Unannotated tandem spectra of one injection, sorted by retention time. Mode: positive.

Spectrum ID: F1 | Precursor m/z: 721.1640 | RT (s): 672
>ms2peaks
402.2629(7)
433.2820(8)
447.2958(7)
489.3277(6)
496.3333(7)
525.3572(6)
621.4210(7)
701.4768(6)
701.8153(7)
721.1641(100)

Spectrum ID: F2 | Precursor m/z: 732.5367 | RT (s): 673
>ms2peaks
117.0974(100)
175.1395(74)
395.2573(64)
419.2652(65)
438.2937(96)
447.2974(73)
453.2979(83)
482.3171(93)
496.3338(66)
679.4608(73)

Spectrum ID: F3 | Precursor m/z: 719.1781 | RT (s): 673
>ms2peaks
117.0973(56)
175.1369(50)
380.2494(46)
447.2967(40)
460.3056(44)
665.4485(47)
716.1566(86)
716.4876(100)
716.8246(82)
717.4935(58)

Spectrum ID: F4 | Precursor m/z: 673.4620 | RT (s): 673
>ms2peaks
108.0923(42)
117.0982(100)
157.1284(48)
175.1388(72)
389.2528(40)
447.2986(57)
669.9382(85)
670.2104(55)
670.4500(87)
670.9403(60)

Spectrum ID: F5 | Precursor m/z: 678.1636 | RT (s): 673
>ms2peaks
117.0974(29)
175.1377(26)
409.2719(28)
438.2947(28)
447.2949(33)
505.3380(25)
674.7023(97)
674.9530(100)
675.2035(65)
675.4520(43)

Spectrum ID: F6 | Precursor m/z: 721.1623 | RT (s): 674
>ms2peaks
117.0973(7)
389.2542(6)
409.2688(5)
431.2805(6)
438.2906(7)
447.2956(7)
489.3257(5)
505.3365(6)
679.4626(5)
721.1622(100)

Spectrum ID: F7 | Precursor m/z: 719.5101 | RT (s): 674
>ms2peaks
117.0973(89)
157.1280(80)
175.1372(76)
431.2836(86)
438.2907(100)
447.2935(75)
491.3172(82)
518.3464(78)
679.4606(85)
716.4890(98)

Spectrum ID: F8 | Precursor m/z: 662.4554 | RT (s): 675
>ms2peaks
177.1219(52)
409.2657(51)
467.3102(49)
497.3267(53)
505.3316(48)
533.3520(58)
554.8752(50)
659.9459(48)
660.1882(80)
660.4405(100)

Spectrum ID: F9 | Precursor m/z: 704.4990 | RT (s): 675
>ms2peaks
438.2926(14)
447.2949(12)
467.3091(12)
686.8063(20)
687.1385(19)
701.4783(89)
701.8135(100)
702.1493(72)
702.4838(35)
702.9755(13)

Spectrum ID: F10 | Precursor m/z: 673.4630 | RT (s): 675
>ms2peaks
87.0520(46)
117.0972(52)
157.1281(68)
175.1386(62)
447.2970(63)
669.9360(66)
670.2100(80)
670.4473(100)
670.7043(56)
671.4506(50)

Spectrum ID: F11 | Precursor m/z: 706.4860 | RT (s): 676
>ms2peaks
409.2708(9)
438.2906(12)
447.2942(10)
496.3308(8)
505.3374(8)
679.4578(8)
686.8051(14)
687.1394(17)
687.4733(10)
706.4867(100)

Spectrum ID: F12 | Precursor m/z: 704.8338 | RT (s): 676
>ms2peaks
438.2895(22)
467.3102(23)
505.3333(21)
686.8033(31)
687.1385(27)
701.4802(59)
701.8146(100)
702.1498(67)
702.4863(33)
703.2290(29)

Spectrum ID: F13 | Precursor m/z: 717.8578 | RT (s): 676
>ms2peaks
117.0975(88)
402.2596(70)
409.2715(75)
431.2844(68)
447.2965(87)
460.3032(100)
563.3784(68)
621.4191(76)
665.4431(72)
679.4597(70)

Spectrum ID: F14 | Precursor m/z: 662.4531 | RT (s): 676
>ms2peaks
99.0870(69)
175.1371(82)
438.2954(64)
446.2798(53)
447.2921(62)
490.3156(69)
525.3458(51)
570.3708(65)
659.6948(53)
660.1901(100)

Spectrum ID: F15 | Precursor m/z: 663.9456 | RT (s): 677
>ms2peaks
87.0522(8)
133.0910(8)
158.9695(11)
175.1390(8)
226.9568(16)
417.2644(12)
438.2908(9)
467.3115(12)
496.3276(7)
663.9451(100)

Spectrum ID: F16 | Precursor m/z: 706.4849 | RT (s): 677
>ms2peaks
409.2700(9)
438.2910(8)
447.2952(10)
467.3109(10)
505.3358(8)
621.4203(8)
679.4593(8)
686.8048(8)
687.1396(9)
706.4854(100)

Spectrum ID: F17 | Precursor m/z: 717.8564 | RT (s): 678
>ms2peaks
117.0972(91)
402.2618(87)
409.2693(80)
431.2819(92)
438.2905(79)
447.2947(100)
460.3004(99)
489.3231(89)
505.3354(76)
563.3781(78)

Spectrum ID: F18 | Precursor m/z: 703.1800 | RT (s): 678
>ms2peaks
117.0970(55)
409.2703(62)
438.2894(61)
447.2943(78)
467.3107(67)
496.3312(59)
505.3353(55)
621.4199(55)
679.4597(62)
701.4805(100)

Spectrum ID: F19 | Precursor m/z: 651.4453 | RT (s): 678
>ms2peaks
381.2403(44)
424.2711(47)
446.2893(56)
511.3325(48)
526.3442(44)
648.4328(93)
648.9312(83)
649.1830(81)
649.4295(100)
651.4450(77)

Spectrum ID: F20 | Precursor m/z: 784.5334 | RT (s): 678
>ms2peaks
117.0973(4)
157.1288(4)
175.1369(5)
410.2638(4)
447.2967(7)
467.3089(4)
468.3013(5)
555.3604(4)
737.5041(4)
784.5359(100)

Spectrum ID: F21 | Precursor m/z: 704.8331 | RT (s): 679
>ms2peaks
117.0970(88)
409.2680(82)
438.2892(94)
447.2947(100)
467.3095(89)
496.3312(81)
505.3353(81)
563.3762(83)
621.4177(99)
679.4595(99)

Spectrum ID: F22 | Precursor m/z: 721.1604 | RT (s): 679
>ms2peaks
117.0967(4)
431.2798(4)
438.2911(5)
447.2945(5)
460.3029(6)
467.3086(5)
489.3239(5)
518.3444(4)
621.4149(4)
721.1603(100)

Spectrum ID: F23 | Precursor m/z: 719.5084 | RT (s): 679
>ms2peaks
117.0965(83)
431.2791(100)
433.2791(64)
447.2936(89)
467.3098(77)
489.3231(71)
505.3374(72)
563.3737(69)
621.4198(67)
665.4438(64)

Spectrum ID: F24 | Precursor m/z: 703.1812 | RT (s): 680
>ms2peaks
117.0966(63)
380.2479(66)
389.2520(63)
409.2698(88)
438.2885(86)
447.2930(95)
467.3114(90)
496.3322(70)
621.4186(70)
679.4608(100)

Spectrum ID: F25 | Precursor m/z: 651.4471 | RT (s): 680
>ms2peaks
117.0984(67)
417.2672(67)
424.2736(58)
475.3032(58)
496.3277(60)
504.3249(65)
562.3621(62)
648.4349(100)
649.1765(64)
649.4177(95)

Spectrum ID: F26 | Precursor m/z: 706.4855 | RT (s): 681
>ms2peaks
409.2698(8)
438.2895(7)
447.2947(9)
467.3105(9)
496.3307(7)
505.3352(7)
563.3764(6)
621.4174(7)
679.4598(8)
706.4852(100)

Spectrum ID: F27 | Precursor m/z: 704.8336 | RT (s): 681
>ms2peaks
389.2517(76)
409.2697(88)
438.2902(99)
447.2936(90)
467.3119(100)
496.3314(71)
505.3354(89)
563.3768(83)
621.4185(92)
679.4612(96)

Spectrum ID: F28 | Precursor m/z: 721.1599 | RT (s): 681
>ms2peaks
117.0963(4)
402.2632(4)
409.2691(4)
431.2822(5)
433.2807(4)
438.2903(5)
447.2935(5)
460.3006(4)
489.3238(5)
721.1609(100)

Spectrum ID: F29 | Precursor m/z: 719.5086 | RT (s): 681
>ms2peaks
117.0972(68)
431.2800(58)
433.2755(62)
438.2885(62)
447.2923(70)
460.3028(100)
489.3232(60)
505.3358(63)
621.4189(60)
679.4612(67)

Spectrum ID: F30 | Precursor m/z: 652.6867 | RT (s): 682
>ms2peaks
133.0923(3)
409.2691(5)
460.2998(4)
511.3395(4)
519.3328(5)
525.3528(6)
526.3467(4)
547.3724(3)
621.4222(4)
652.6875(100)

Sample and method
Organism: Mus musculus
MS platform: impact
Extract: 50% methanol
Latitude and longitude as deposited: 32.84 N, 117.26 W
Health: Chagas disease (infected)
Material: feces
Method: LC-MS C18 positive ESI, maXis Impact
Time: day 0 post-infection
Treatment: Trypanosoma cruzi infection (CL+Luc)
Infection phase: pre
Keywords: Chagas, fecal, Trypanosoma cruzi
